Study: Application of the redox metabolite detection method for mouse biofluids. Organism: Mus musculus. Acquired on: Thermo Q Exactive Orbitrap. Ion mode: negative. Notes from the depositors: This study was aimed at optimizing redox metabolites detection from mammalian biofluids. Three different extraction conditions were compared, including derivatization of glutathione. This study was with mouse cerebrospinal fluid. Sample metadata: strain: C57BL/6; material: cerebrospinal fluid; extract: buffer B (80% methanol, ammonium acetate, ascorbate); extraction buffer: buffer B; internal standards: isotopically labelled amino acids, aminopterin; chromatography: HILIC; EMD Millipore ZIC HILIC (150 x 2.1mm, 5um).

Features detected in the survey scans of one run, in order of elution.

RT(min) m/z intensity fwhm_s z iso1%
5.66 180.989 2.2e4 9 - -
5.66 250.057 2.1e4 3 - -
5.66 90.010 2.0e4 11 - -
5.66 197.155 2.0e4 9 - -
5.68 320.896 4.9e4 43 - -
5.68 169.018 4.5e4 17 - -
5.68 400.868 2.5e4 8 - -
5.68 166.015 2.1e4 8 - -
5.68 159.030 2.1e4 6 - -
5.68 159.103 2.1e4 11 - -
5.68 221.182 2.1e4 15 - -
5.68 132.030 2.0e4 12 - -
5.68 138.056 2.0e4 12 - -
5.68 123.020 1.9e4 18 - -
5.71 310.878 2.6e4 24 - -
5.71 141.056 2.1e4 15 - -
5.71 130.015 2.1e4 24 - -
5.71 227.129 1.9e4 6 - -
5.73 213.143 2.4e4 11 - -
5.73 112.999 2.2e4 29 - -
5.76 283.057 5.6e4 15 - -
5.76 155.002 5.1e4 6 - -
5.76 223.077 2.3e4 7 - -
5.78 260.041 6.1e4 11 - -
5.78 211.025 3.7e4 33 - -
5.78 347.062 3.1e4 24 - -
5.78 132.868 3.0e4 41 - -
5.78 165.997 2.4e4 27 - -
5.78 93.019 2.3e4 12 - -
5.78 259.057 1.9e4 5 - -
5.78 191.108 1.8e4 24 - -
5.81 203.020 8.6e4 23 - -
5.81 217.083 3.7e4 12 - -
5.81 270.942 2.3e4 17 - -
5.81 151.077 2.2e4 24 - -
5.81 351.057 2.1e4 11 - -
5.83 119.035 1.0e5 15 - -
5.83 96.977 8.6e4 9 - -
5.83 134.049 5.9e4 15 - -
5.83 169.087 4.0e4 9 - -
5.83 298.943 3.3e4 8 - -
5.83 222.915 2.9e4 8 - -
5.83 163.113 2.6e4 30 - -
5.83 303.036 2.5e4 8 - -
5.83 256.046 2.5e4 8 - -
5.83 217.035 2.4e4 24 - -
5.83 161.046 2.4e4 17 - -
5.83 142.015 2.4e4 18 - -
5.83 226.036 1.9e4 4 - -
5.83 141.031 1.9e4 12 - -
5.85 394.966 6.9e4 5 - -
5.85 355.031 5.9e4 5 - -
5.86 127.004 1.7e5 6 - -
5.86 385.042 1.1e5 6 - -
5.86 215.020 6.7e4 6 - -
5.86 243.015 6.6e4 14 - -
5.86 155.010 4.6e4 17 - -
5.86 250.057 4.6e4 12 - -
5.86 129.039 4.1e4 15 - -
5.86 331.031 3.9e4 5 - -
5.86 214.036 3.5e4 8 - -
5.86 275.041 3.4e4 5 - -
5.86 273.025 3.4e4 3 - -
5.86 244.046 3.2e4 14 - -
5.86 315.036 2.8e4 3 - -
5.86 241.035 2.7e4 3 - -
5.86 321.211 2.6e4 7 - -
5.86 132.929 2.4e4 9 - -
5.86 259.046 2.4e4 3 - -
5.86 245.030 2.2e4 7 - -
5.86 107.934 1.9e4 20 - -
5.86 267.144 1.9e4 12 - -
5.88 150.017 3.0e4 15 - -
5.88 147.066 2.3e4 12 - -
5.88 190.010 1.8e4 9 - -
5.91 158.127 7.5e4 199 - -
5.91 244.906 3.5e4 34 - -
5.91 93.019 3.4e4 9 - -
5.91 125.900 2.5e4 41 - -
5.91 145.087 2.5e4 8 - -
5.91 133.066 2.1e4 51 - -
5.91 138.942 2.0e4 17 - -
5.93 289.056 5.4e4 18 - -
5.93 220.936 3.1e4 15 - -
5.93 334.896 3.1e4 18 - -
5.93 136.101 2.5e4 17 - -
5.93 107.050 2.1e4 17 - -
5.93 286.057 2.1e4 14 - -
5.93 207.012 2.0e4 12 - -
5.93 329.049 2.0e4 18 - -
5.93 125.061 2.0e4 20 - -
5.96 228.932 1.2e5 90 - -
5.96 394.965 5.3e4 3 - -
5.96 185.082 4.5e4 223 - -
5.96 156.943 3.8e4 51 - -
5.96 276.932 3.5e4 12 - -
5.96 92.025 2.6e4 14 - -
5.96 141.056 2.6e4 11 - -
5.96 293.052 2.5e4 12 - -
5.96 112.999 2.2e4 27 - -
5.96 153.092 2.1e4 23 - -
5.96 139.015 1.9e4 29 - -
5.96 213.150 1.9e4 6 - -
5.98 229.083 4.5e4 17 - -
5.98 166.023 2.7e4 112 - -
5.98 187.061 2.0e4 8 - -
5.98 132.929 1.9e4 20 - -
6.01 291.060 2.3e4 17 - -
6.03 271.083 2.6e4 12 - -
6.03 327.036 1.6e5 5 - -
6.03 96.977 1.0e5 6 - -
6.03 93.019 3.2e4 9 - -
6.03 331.031 2.5e4 5 - -
6.03 125.036 2.4e4 18 - -
6.03 188.020 2.4e4 15 - -
6.03 240.099 2.0e4 12 - -
6.05 394.966 4.8e4 5 - -
6.05 298.943 4.0e4 5 - -
6.05 385.042 2.6e4 4 - -
6.05 276.072 2.0e4 12 - -
6.06 161.009 1.4e5 51 - -
6.06 187.015 8.3e4 8 - -
6.06 236.005 5.2e4 15 - -
6.06 226.996 4.3e4 19 - -
6.06 355.031 3.3e4 5 - -
6.06 94.993 3.0e4 95 - -
6.06 342.047 2.9e4 21 - -
6.06 273.025 2.8e4 4 - -
6.06 174.041 2.1e4 21 - -
6.06 294.135 2.1e4 6 - -
6.08 260.929 2.0e4 3 - -
6.11 125.991 5.2e4 26 - -
6.11 121.041 3.5e4 33 - -
6.11 223.024 3.1e4 8 - -
6.11 252.938 2.7e4 6 - -
6.11 85.004 1.9e4 17 - -
6.11 182.989 1.9e4 24 - -
6.14 144.030 8.0e4 21 - -
6.14 250.021 6.4e4 17 - -
6.14 361.042 5.6e4 24 - -
6.14 223.077 2.4e4 12 - -
6.14 165.997 2.3e4 14 - -
6.14 331.079 2.1e4 17 - -
6.14 280.207 1.9e4 5 - -
6.14 176.978 1.9e4 8 - -
6.16 203.083 9.2e4 23 - -
6.16 154.058 9.1e4 17 - -
6.16 187.072 7.3e4 18 - -
6.16 317.019 6.3e4 20 - -
6.16 262.978 5.0e4 23 - -
6.16 148.044 3.7e4 12 - -
6.16 144.958 3.5e4 23 - -
6.16 396.032 3.4e4 9 - -
6.16 102.020 2.6e4 38 - -
6.16 324.953 2.1e4 11 - -
6.19 157.014 1.8e5 23 - -
6.19 327.036 7.5e4 3 - -
6.19 112.988 6.4e4 45 - -
6.19 126.020 5.5e4 23 - -
6.19 186.966 3.8e4 24 - -
6.19 79.957 3.7e4 14 - -
6.19 187.010 3.6e4 8 - -
6.19 355.031 3.4e4 5 - -
6.19 186.956 3.1e4 15 - -
6.19 385.041 2.7e4 3 - -
6.19 180.989 2.6e4 8 - -
6.19 119.050 2.4e4 29 - -
6.19 221.182 2.2e4 14 - -
6.19 331.031 2.0e4 3 - -
6.19 123.009 2.0e4 36 - -
6.21 170.018 1.8e5 21 - -
6.21 99.009 1.5e5 44 - -
6.21 180.976 1.3e5 24 - -
6.21 419.021 7.4e4 18 1 24
6.21 288.992 6.3e4 12 - -
6.21 265.002 5.8e4 18 - -
6.21 157.003 5.1e4 18 - -
6.21 309.009 4.9e4 21 - -
6.21 187.039 4.1e4 18 - -
6.21 230.952 3.6e4 21 - -
6.21 93.019 3.3e4 15 - -
6.21 223.134 2.7e4 9 - -
6.21 138.056 2.2e4 41 - -
6.21 107.934 2.2e4 11 - -
6.21 187.044 2.2e4 6 - -
6.21 160.033 2.2e4 17 - -
6.21 97.030 2.0e4 11 - -
6.21 197.155 2.0e4 8 - -
6.21 173.118 1.9e4 18 - -
6.23 545.019 3.6e4 12 - -
6.23 413.013 2.1e4 14 - -
6.24 143.035 9.3e4 23 - -
6.24 272.972 7.5e4 14 - -
6.24 169.087 4.9e4 23 - -
6.24 607.054 4.2e4 16 - -
6.24 199.098 3.3e4 51 - -
6.24 277.145 2.8e4 21 - -
6.24 199.134 2.6e4 56 - -
6.24 131.071 2.3e4 66 - -
6.24 167.038 2.2e4 14 - -
